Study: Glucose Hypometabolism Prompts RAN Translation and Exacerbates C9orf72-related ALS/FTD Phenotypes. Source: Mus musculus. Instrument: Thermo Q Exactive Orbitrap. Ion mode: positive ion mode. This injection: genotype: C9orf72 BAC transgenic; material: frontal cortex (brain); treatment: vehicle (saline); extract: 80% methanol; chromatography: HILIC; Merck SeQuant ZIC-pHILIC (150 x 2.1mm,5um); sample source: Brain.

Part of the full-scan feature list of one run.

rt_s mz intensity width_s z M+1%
537 118.086 3.7e6 18 1 6
537 83.060 2.7e6 5 - -
537 130.159 1.4e6 52 - -
537 81.045 1.0e6 40 - -
537 105.042 8.6e5 36 - -
538 170.092 5.2e6 14 1 10
540 175.107 1.6e6 15 1 8
540 244.128 5.0e5 13 1 11
542 157.060 1.3e6 12 1 7
543 114.066 1.1e6 18 - -
546 106.086 1.8e6 5 - -
546 203.102 6.0e5 12 1 6
546 95.060 4.8e5 75 - -
546 176.139 4.3e5 23 1 8
547 176.091 1.6e6 5 1 10
547 213.097 6.0e5 19 1 7
551 83.060 2.4e6 13 - -
551 126.102 9.6e5 27 1 7
551 385.127 7.8e5 14 1 15
551 252.143 6.7e5 13 1 11
551 146.980 4.8e5 42 - -
555 106.086 4.3e6 12 1 5
556 104.070 1.6e6 30 1 5
556 247.139 4.4e5 13 1 9
558 114.091 1.0e6 14 - -
561 144.982 1.1e6 41 1 4
561 171.112 8.3e5 40 - -
561 166.053 6.3e5 9 1 5
561 219.097 4.6e5 8 1 9
561 174.087 4.1e5 12 1 6
562 254.160 9.2e5 14 1 11
566 163.132 3.6e6 245 - -
567 133.073 4.4e6 7 - -
567 280.091 2.5e6 10 1 8
567 123.055 1.1e6 67 - -
568 114.066 2.4e6 11 - -
568 537.193 4.2e5 5 - -
570 83.060 3.4e6 25 - -
570 104.107 2.8e6 11 - -
570 515.211 4.7e5 8 - -
572 258.109 6.1e7 12 1 9
573 389.178 6.2e6 11 1 13
573 132.066 9.0e5 11 - -
573 520.247 7.1e5 10 - -
573 651.315 5.5e5 8 1 32
574 132.071 4.8e6 12 - -
574 132.069 2.1e6 20 - -
574 132.067 1.1e6 14 - -
576 263.158 5.4e5 17 - -
577 285.127 1.5e6 19 1 10
577 394.214 6.6e5 12 - -
578 263.145 1.0e8 17 1 9
578 133.079 4.0e7 28 1 2
578 133.073 9.5e6 29 1 5
578 525.283 6.3e6 11 1 18
578 154.058 3.6e6 18 - -
578 416.196 1.0e6 16 1 7
578 656.352 1.0e6 11 1 22
578 115.050 4.2e5 20 - -
579 132.076 9.3e8 28 1 0
579 170.032 5.1e5 16 - -
579 678.334 4.2e5 14 - -
580 264.142 1.9e6 17 - -
580 136.047 9.2e5 17 - -
582 132.080 5.4e6 11 - -
582 132.083 2.6e6 25 - -
582 787.421 5.5e5 12 - -
582 547.265 5.4e5 13 - -
583 114.091 1.2e6 30 1 10
584 90.055 6.3e6 16 - -
584 132.086 1.1e6 22 - -
586 129.066 7.7e6 16 1 4
588 114.066 1.2e7 37 1 5
588 230.095 2.5e6 13 1 10
588 190.129 7.3e5 11 - -
588 260.134 4.8e5 13 - -
589 276.143 1.3e6 10 1 11
589 217.129 8.7e5 16 - -
589 343.163 5.5e5 33 - -
589 102.055 4.8e5 7 - -
590 90.055 1.1e7 11 1 4
590 361.164 9.8e5 11 1 14
590 81.044 9.4e5 31 - -
591 120.065 7.8e6 13 1 5
591 131.081 5.4e5 12 - -
591 360.148 4.5e5 13 - -
593 83.060 3.0e6 7 - -
595 132.072 2.5e6 9 - -
595 262.127 8.1e5 10 - -
597 146.092 6.9e6 11 1 5
597 247.166 5.0e5 34 - -
597 105.042 4.4e5 13 - -
599 83.060 2.9e6 17 - -
599 189.123 5.3e5 12 - -
602 247.057 1.4e6 9 1 7
602 123.055 8.7e5 5 - -
602 110.027 4.9e5 10 - -
604 156.076 1.2e7 19 1 7
604 104.070 9.9e6 4 - -
604 81.044 8.5e5 26 1 6
604 87.044 6.2e5 4 - -
604 146.980 4.9e5 15 - -
605 248.112 1.5e6 10 1 11
605 254.160 1.1e6 23 - -
605 144.982 1.0e6 16 - -
606 131.053 7.8e5 4 - -
607 86.060 6.1e6 5 - -
607 169.058 1.8e6 8 1 7
607 84.044 5.3e5 5 - -
608 176.102 7.0e6 10 1 6
608 130.159 1.4e6 61 - -
608 147.068 1.0e6 14 - -
608 345.077 4.7e5 11 1 11
610 90.055 2.4e6 17 - -
610 128.026 6.6e5 5 - -
611 147.081 1.4e6 14 - -
612 131.053 5.0e6 15 - -
612 148.073 2.5e6 15 1 6
612 101.071 1.5e6 14 - -
612 293.144 1.0e6 12 1 12
613 147.076 3.4e8 15 1 6
613 130.049 9.1e7 14 1 0
613 171.076 9.6e6 14 1 8
613 88.047 6.8e5 11 1 7
614 104.070 2.2e8 7 1 5
614 84.044 1.8e6 13 - -
614 397.104 6.9e5 9 1 7
614 543.173 5.4e5 9 1 20
614 500.167 4.5e5 9 - -
615 167.048 2.5e7 7 1 5
615 147.071 2.1e6 11 - -
615 272.090 1.6e6 11 1 10
615 126.016 1.5e6 9 - -
615 647.133 1.2e6 11 1 19
615 105.067 8.0e5 18 - -
615 108.011 7.7e5 7 - -
615 126.014 7.3e5 9 - -
615 147.085 6.2e5 15 - -
615 130.045 5.2e5 15 - -
615 126.029 4.7e5 11 - -
617 87.044 1.6e7 15 - -
617 522.119 3.6e6 9 1 15
617 229.084 2.8e6 9 1 7
617 147.070 2.5e6 14 - -
617 127.021 2.0e6 14 - -
617 729.141 4.3e5 8 1 14
618 126.021 2.7e8 13 1 0
618 104.070 2.3e8 11 1 5
618 251.035 2.4e7 9 1 4
618 143.048 1.3e7 12 1 2
618 127.025 6.3e6 13 - -
618 376.050 4.1e6 9 1 7
618 128.070 4.1e6 15 1 8
618 501.064 2.5e6 8 1 13
618 479.113 1.9e6 9 1 13
618 626.078 1.1e6 8 1 15
618 604.127 1.1e6 8 1 17
618 127.018 1.1e6 12 - -
618 518.091 9.8e5 8 1 14
618 393.076 7.8e5 8 - -
618 772.147 6.1e5 11 1 27
618 315.157 5.4e5 32 - -
619 86.060 1.4e7 18 - -
620 83.060 2.6e6 12 - -
620 148.003 1.3e6 21 - -
623 104.067 9.5e5 11 - -
624 310.112 2.5e6 11 1 13
624 114.091 1.1e6 32 - -
624 274.091 9.2e5 10 1 11
624 144.982 8.5e5 7 - -
624 170.057 7.6e5 12 - -
625 292.101 6.0e5 10 - -
627 130.159 1.4e6 6 - -
629 163.132 4.4e6 66 - -
630 144.982 1.1e6 15 1 5
631 118.061 5.4e6 11 1 3
631 133.060 4.6e6 11 1 4
631 522.201 4.6e5 13 1 17
632 664.114 1.6e6 12 1 24
632 132.101 7.9e5 70 - -
633 227.113 2.3e7 11 1 9
633 76.039 1.7e6 11 1 3
633 210.087 6.7e5 11 1 7
633 95.060 4.8e5 48 - -
636 233.112 5.8e5 12 1 12
637 123.055 1.4e6 85 - -
638 216.062 1.3e7 12 1 6
638 198.052 4.6e5 11 - -
640 238.044 1.0e6 12 1 6
641 106.049 6.2e6 6 - -
641 83.060 3.0e6 13 - -
641 81.044 8.7e5 17 - -
642 399.143 4.7e6 15 1 18
643 261.143 6.9e6 11 1 12
644 118.086 1.4e6 53 - -
646 156.076 3.0e7 11 1 7
646 106.049 9.5e6 8 1 4
646 223.118 2.5e6 10 1 11
646 224.102 8.1e5 10 1 13
646 452.215 6.7e5 10 1 21
646 263.110 4.6e5 7 1 15
647 241.128 6.9e7 10 1 11
647 176.102 6.8e6 10 1 7
647 110.071 1.4e6 10 1 14
647 242.126 9.8e5 11 - -
648 426.046 2.3e6 12 1 15
648 159.076 1.7e6 10 1 6
648 114.091 1.2e6 16 - -
648 213.098 8.6e5 13 1 10
648 194.047 6.0e5 11 - -
648 637.133 5.3e5 10 1 24
649 104.070 7.8e6 10 - -
649 130.159 1.5e6 35 - -
649 424.194 4.9e5 7 1 20
650 83.060 3.3e6 13 - -
650 559.156 2.9e6 13 1 23
650 81.044 8.5e5 7 - -
652 126.021 1.4e6 14 - -
653 184.081 1.7e6 13 - -
653 184.061 6.8e5 12 - -
653 184.086 5.0e5 11 - -
653 395.160 4.8e5 14 - -
654 348.069 6.2e7 13 1 10
654 136.061 1.6e6 20 1 6
654 185.070 9.8e5 12 - -
654 124.999 5.3e5 13 - -
655 184.073 3.2e8 12 1 5
655 262.049 1.6e7 14 1 3
655 531.134 1.0e7 11 1 18
655 367.138 6.0e6 11 1 12
655 695.130 1.1e6 11 1 26
655 591.101 1.0e6 12 1 22
655 206.054 9.0e5 18 - -
655 370.051 8.9e5 14 - -
655 263.048 4.1e5 14 - -
658 184.065 1.7e6 13 - -
658 114.091 1.1e6 5 - -
659 184.066 1.0e6 7 - -
659 251.068 5.7e5 12 1 8
660 340.027 4.2e5 25 - -
661 232.128 1.2e7 12 1 10
661 81.044 8.0e5 14 - -
661 137.070 7.3e5 10 - -
661 219.097 4.4e5 10 - -
664 491.155 1.4e6 11 1 16
665 118.086 1.1e6 8 - -
665 144.982 4.2e5 8 - -
666 233.058 4.7e5 13 1 16
667 308.090 1.2e8 12 1 11
667 83.060 3.5e6 12 - -
667 615.172 1.8e6 11 1 24
667 519.177 6.3e5 13 1 25
668 179.048 9.3e5 13 - -
672 156.076 4.7e6 14 - -
672 206.151 1.5e6 18 2 24
672 130.159 1.3e6 14 - -
672 245.112 1.1e6 17 - -
672 331.075 4.8e5 20 1 17
674 81.045 9.6e5 33 - -
674 132.101 7.9e5 44 - -
675 84.044 5.0e6 6 1 4
675 163.132 4.6e6 19 - -
675 330.072 4.5e6 23 - -
675 130.044 4.4e5 8 - -
677 114.066 2.7e6 12 - -
677 346.046 7.1e5 20 1 8
677 172.059 4.2e5 13 - -
678 148.060 6.3e8 13 1 6
678 130.049 6.6e7 12 1 0
678 171.076 8.2e6 11 1 8
678 102.055 8.1e6 12 1 4
678 131.053 3.3e6 12 1 3
678 149.057 2.4e6 13 - -
678 104.070 2.3e6 8 - -
678 189.086 8.8e5 15 1 11
678 131.033 7.0e5 12 - -
679 295.113 4.7e5 13 - -
680 130.159 1.4e6 9 - -
680 125.071 4.1e5 59 - -
681 148.069 9.6e5 13 - -
683 689.208 6.2e5 12 1 27
684 83.060 3.0e6 13 - -
684 137.070 2.5e6 18 1 7
685 104.070 2.6e6 9 - -
685 489.113 2.6e6 11 1 17
686 162.075 8.6e6 11 1 7
686 144.065 9.5e5 12 - -
688 213.098 1.0e6 43 1 13
688 148.054 9.5e5 10 - -
690 156.076 5.6e6 32 - -
690 116.034 2.7e6 5 - -
690 144.102 1.7e6 5 - -
690 214.090 6.4e5 42 - -
691 130.159 1.4e6 5 - -
691 406.144 6.3e5 11 1 16
692 134.044 5.5e7 11 1 0
692 135.048 3.3e6 11 1 2
692 88.039 2.9e6 11 1 4
692 175.071 1.8e6 10 1 8
692 157.060 1.2e6 11 1 6
692 259.091 1.2e6 10 1 11
692 392.128 6.3e5 8 1 15
692 74.023 6.2e5 10 - -
692 298.100 4.4e5 11 1 12
693 212.094 1.5e7 43 - -
693 116.034 3.2e6 6 - -
693 83.060 3.1e6 40 - -
693 231.097 1.9e6 13 1 12
693 289.149 8.1e5 12 1 11
693 768.119 4.2e5 14 1 31
694 233.149 4.1e7 11 1 11
694 276.118 3.1e7 10 1 11
694 144.101 2.8e6 8 1 8
696 303.129 9.9e5 13 1 12
697 249.062 5.5e5 13 1 9
698 275.051 9.8e5 11 1 10
698 219.133 6.1e5 11 1 9
699 205.081 2.7e6 10 1 7
699 114.066 2.2e6 152 - -
699 276.154 4.4e5 10 - -
700 260.196 5.7e6 16 1 11
702 256.092 3.0e6 11 1 11
702 212.052 1.3e6 10 1 9
703 190.070 2.6e6 11 1 8
703 164.008 6.0e5 24 - -
704 142.026 3.2e7 12 1 0
704 283.044 2.9e6 11 1 4
704 81.045 7.8e5 250 - -
704 234.076 7.5e5 40 - -
704 143.029 7.1e5 12 - -
704 424.063 5.7e5 10 1 9
705 112.087 4.7e5 122 - -
705 95.060 4.1e5 390 - -
706 118.086 1.3e6 54 - -
706 277.138 1.1e6 11 1 12
706 271.103 6.1e5 12 1 11
708 220.081 6.6e5 17 1 9
710 384.113 5.5e6 9 1 15
710 114.091 1.3e6 112 - -
710 123.055 1.3e6 31 - -
711 140.010 6.2e5 11 - -
711 231.026 4.0e5 11 - -
713 173.020 3.2e6 11 1 4
713 247.128 1.2e6 12 1 11
715 104.070 2.6e6 51 - -
715 235.092 1.1e6 15 1 9
716 158.044 3.5e6 5 - -
716 195.002 4.4e5 10 - -
719 171.112 2.3e6 27 1 9
719 223.074 2.2e6 12 1 7
719 220.003 5.4e5 11 - -
719 560.077 4.6e5 13 1 17
720 134.044 8.9e6 13 1 5
720 116.034 6.2e5 12 - -
720 88.039 6.1e5 14 - -
721 176.055 2.8e7 12 1 6
721 158.044 5.0e6 8 1 6
721 373.084 3.2e6 13 1 13
721 105.042 2.0e6 13 1 4
721 351.102 5.6e5 10 1 12
722 198.037 5.2e7 11 1 7
722 239.063 2.6e6 11 1 9
722 214.010 2.3e6 12 1 6
725 132.101 8.1e5 356 - -
725 325.042 7.9e5 12 1 12
725 242.641 4.8e5 19 2 25
725 191.066 4.1e5 22 - -
726 205.154 4.5e5 17 1 10
730 233.112 5.6e6 11 1 10
730 428.035 2.5e6 13 1 11
731 335.072 5.2e5 11 1 15
731 262.102 4.9e5 35 1 12
731 152.127 4.8e5 11 - -
732 205.118 4.5e5 11 1 10
733 447.066 1.6e6 12 1 13
736 151.625 3.3e6 15 2 16
736 83.060 2.4e6 12 - -
736 175.144 1.1e6 9 1 8
736 608.087 7.4e5 14 1 22
739 349.053 4.0e6 12 1 10
741 137.045 1.0e6 15 1 5
743 204.086 5.6e6 9 1 8
743 186.075 1.5e6 9 1 8
743 138.055 6.7e5 10 1 7
747 248.052 4.7e5 13 - -
748 324.058 1.0e6 14 1 10
749 144.982 1.5e6 45 1 5
756 123.055 1.5e6 334 - -
760 203.150 5.6e5 39 1 9
760 255.096 5.1e5 36 1 13
760 103.086 4.9e5 24 1 6
761 212.094 1.2e7 70 1 7
762 136.061 7.2e5 196 - -
769 219.004 5.8e5 13 1 7
770 273.036 9.7e5 13 1 8
771 437.132 1.7e6 14 1 16
778 171.112 1.2e6 289 - -
778 427.094 7.6e5 13 1 14
788 83.060 2.3e6 41 - -
790 189.159 1.4e7 18 1 10
